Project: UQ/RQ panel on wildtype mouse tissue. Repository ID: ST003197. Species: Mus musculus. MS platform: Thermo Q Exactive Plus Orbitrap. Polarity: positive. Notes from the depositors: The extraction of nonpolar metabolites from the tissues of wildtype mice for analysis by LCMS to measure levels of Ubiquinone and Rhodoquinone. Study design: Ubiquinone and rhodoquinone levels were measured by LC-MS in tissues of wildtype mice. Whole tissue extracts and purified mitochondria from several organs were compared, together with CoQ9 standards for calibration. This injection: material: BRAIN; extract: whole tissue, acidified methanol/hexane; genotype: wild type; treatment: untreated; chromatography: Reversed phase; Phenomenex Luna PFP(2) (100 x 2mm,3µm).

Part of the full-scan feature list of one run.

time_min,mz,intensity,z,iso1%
9.85,941.486,8.7e4,1,72
9.85,990.421,6.1e4,-,-
9.85,810.546,6.0e4,-,-
9.85,858.540,5.1e4,-,-
9.85,824.463,4.6e4,-,-
9.85,733.607,4.6e4,-,-
9.85,937.453,3.9e4,-,-
9.85,850.491,3.9e4,-,-
9.85,828.698,2.5e4,-,-
9.85,897.475,8.3e4,-,-
9.85,985.442,3.1e4,-,-
9.85,759.575,2.6e4,-,-
9.85,793.996,2.5e4,-,-
9.85,925.494,2.5e4,-,-
9.85,862.451,4.4e4,1,74
9.85,917.450,3.1e4,-,-
9.85,788.017,2.4e4,-,-
9.86,992.382,6.2e4,-,-
9.86,842.418,5.9e4,-,-
9.86,944.321,3.5e4,-,-
9.86,989.395,9.8e4,-,-
9.86,786.600,9.2e4,-,-
9.86,909.568,4.1e4,-,-
9.86,779.989,3.0e4,-,-
9.86,877.409,2.8e4,-,-
9.86,914.458,6.7e4,-,-
9.86,942.481,5.4e4,-,-
9.86,871.474,3.8e4,-,-
9.86,893.646,3.1e4,-,-
9.86,826.677,5.6e4,-,-
9.87,804.461,5.8e4,-,-
9.87,852.424,3.7e4,-,-
9.87,839.578,7.7e4,-,-
9.87,842.444,5.5e4,-,-
9.87,912.584,2.4e4,-,-
9.87,844.449,8.5e4,-,-
9.87,939.471,5.1e4,-,-
9.87,827.994,2.5e4,-,-
9.87,910.557,2.3e4,-,-
9.87,865.447,7.0e4,-,-
9.87,906.650,5.3e4,-,-
9.87,793.679,3.5e4,-,-
9.87,800.499,3.3e4,-,-
9.87,908.468,3.2e4,-,-
9.88,791.966,5.2e4,-,-
9.88,792.990,3.9e4,-,-
9.88,915.450,3.4e4,-,-
9.88,785.586,2.6e4,-,-
9.88,937.444,4.2e4,-,-
9.88,830.420,9.3e4,1,63
9.88,943.492,3.6e4,-,-
9.88,805.461,3.4e4,-,-
9.88,817.566,8.5e4,-,-
9.89,817.551,8.5e4,-,-
9.89,842.415,5.6e4,-,-
9.89,875.485,3.9e4,-,-
9.89,864.613,2.5e4,-,-
9.89,708.509,2.2e4,-,-
9.89,990.408,6.8e4,-,-
9.89,841.432,6.8e4,-,-
9.89,733.598,4.3e4,-,-
9.89,916.444,3.7e4,-,-
9.89,946.553,2.9e4,-,-
9.89,879.412,2.8e4,-,-
9.89,826.479,2.7e4,-,-
9.89,969.397,3.6e4,-,-
9.89,764.896,3.5e4,-,-
9.89,893.466,4.1e4,-,-
9.89,906.624,3.7e4,-,-
9.89,862.435,2.9e4,-,-
9.89,736.541,2.8e4,-,-
9.89,863.449,2.7e4,-,-
9.89,746.845,2.5e4,-,-
9.90,811.705,5.6e4,-,-
9.90,940.478,3.9e4,-,-
9.90,876.405,3.6e4,-,-
9.90,740.796,2.9e4,-,-
9.90,904.423,2.7e4,-,-
9.90,832.444,4.5e4,1,76
9.90,965.392,3.0e4,-,-
9.90,865.442,6.6e4,-,-
9.90,764.233,6.6e4,-,-
9.90,935.438,3.5e4,-,-
9.90,814.008,2.3e4,-,-
9.90,841.432,6.4e4,-,-
9.90,917.441,3.0e4,-,-
9.91,957.432,2.4e4,-,-
9.91,943.482,2.9e4,-,-
9.91,992.393,4.7e4,-,-
9.91,810.550,4.5e4,-,-
9.91,940.465,3.0e4,-,-
9.91,760.411,2.2e4,-,-
9.91,733.599,4.9e4,-,-
9.91,988.456,4.5e4,-,-
9.91,832.452,3.8e4,-,-
9.91,868.475,3.5e4,-,-
9.91,794.439,3.2e4,-,-
9.91,878.408,2.9e4,-,-
9.91,848.650,2.4e4,-,-
9.92,914.454,5.4e4,-,-
9.92,850.478,4.6e4,-,-
9.92,867.451,4.2e4,-,-
9.92,967.381,3.9e4,-,-
9.92,912.435,2.3e4,-,-
9.92,814.696,5.6e4,-,-
9.92,969.406,3.4e4,-,-
9.92,945.556,2.9e4,-,-
9.92,798.005,2.2e4,-,-
9.92,762.616,4.7e4,-,-
9.92,903.576,2.4e4,-,-
9.92,789.011,2.4e4,-,-
9.93,939.481,3.9e4,-,-
9.93,907.470,3.7e4,-,-
9.93,886.429,2.6e4,-,-
9.93,889.575,3.3e4,-,-
9.93,771.990,2.6e4,-,-
9.93,967.403,2.6e4,-,-
9.93,827.485,2.3e4,-,-
9.93,811.706,6.5e4,-,-
9.93,906.484,3.3e4,-,-
9.93,900.553,2.7e4,-,-
9.93,985.435,2.5e4,-,-
9.94,858.524,7.7e4,-,-
9.94,803.447,7.0e4,-,-
9.94,733.573,4.6e4,-,-
9.94,878.416,3.6e4,-,-
9.94,861.431,3.4e4,-,-
9.94,907.499,3.4e4,-,-
9.94,873.481,2.4e4,-,-
9.94,875.489,3.8e4,-,-
9.94,632.566,2.7e4,-,-
9.94,792.997,2.9e4,-,-
9.94,800.506,2.8e4,-,-
9.94,796.020,2.3e4,-,-
9.94,814.686,5.7e4,-,-
9.94,986.444,4.2e4,-,-
9.94,916.454,2.7e4,-,-
9.94,935.439,2.8e4,-,-
9.94,862.436,2.7e4,-,-
9.95,868.468,3.3e4,-,-
9.95,833.455,2.3e4,-,-
9.95,904.595,9.2e4,-,-
9.95,843.433,5.6e4,-,-
9.95,764.292,4.7e4,-,-
9.95,824.448,4.1e4,-,-
9.95,877.573,4.9e4,-,-
9.95,875.481,3.7e4,-,-
9.95,889.602,3.6e4,-,-
9.95,870.469,3.3e4,-,-
9.95,768.004,2.4e4,-,-
9.96,900.567,2.2e4,-,-
9.96,840.429,9.6e4,-,-
9.96,764.813,5.7e4,-,-
9.96,850.472,3.9e4,-,-
9.96,967.387,2.4e4,-,-
9.96,806.003,2.4e4,-,-
9.96,839.570,7.4e4,-,-
9.96,905.611,5.1e4,-,-
9.96,867.462,3.1e4,-,-
9.96,856.430,9.6e4,-,-
9.96,824.466,3.2e4,-,-
9.96,759.562,2.3e4,-,-
9.97,786.601,9.7e4,1,53
9.97,902.595,6.2e4,-,-
9.97,811.682,4.7e4,-,-
9.97,845.453,3.7e4,-,-
9.97,911.581,3.5e4,-,-
9.97,914.447,3.2e4,-,-
9.97,797.001,3.2e4,-,-
9.97,873.469,2.5e4,-,-
9.97,805.605,6.5e4,-,-
9.97,785.001,3.9e4,-,-
9.97,899.469,2.9e4,-,-
9.97,821.611,2.8e4,-,-
9.97,851.481,2.3e4,-,-
9.98,801.681,4.3e4,-,-
9.98,830.425,4.1e4,-,-
9.98,785.585,2.8e4,-,-
9.98,876.561,9.8e4,-,-
9.98,764.747,4.1e4,-,-
9.98,800.505,2.7e4,-,-
9.98,916.449,2.5e4,-,-
9.98,886.547,6.6e4,-,-
9.98,733.597,5.0e4,-,-
9.98,845.469,3.0e4,-,-
9.98,873.481,2.3e4,-,-
9.98,906.484,2.7e4,-,-
9.99,740.797,3.0e4,-,-
9.99,842.438,3.0e4,-,-
9.99,855.567,2.6e4,-,-
9.99,748.811,5.7e4,-,-
9.99,822.603,5.4e4,-,-
9.99,905.590,4.0e4,-,-
9.99,722.508,2.9e4,-,-
9.99,831.559,2.7e4,-,-
10.00,883.535,5.6e4,-,-
10.00,867.443,3.6e4,-,-
10.00,872.479,2.6e4,-,-
10.00,889.576,2.4e4,-,-
10.00,850.465,4.7e4,-,-
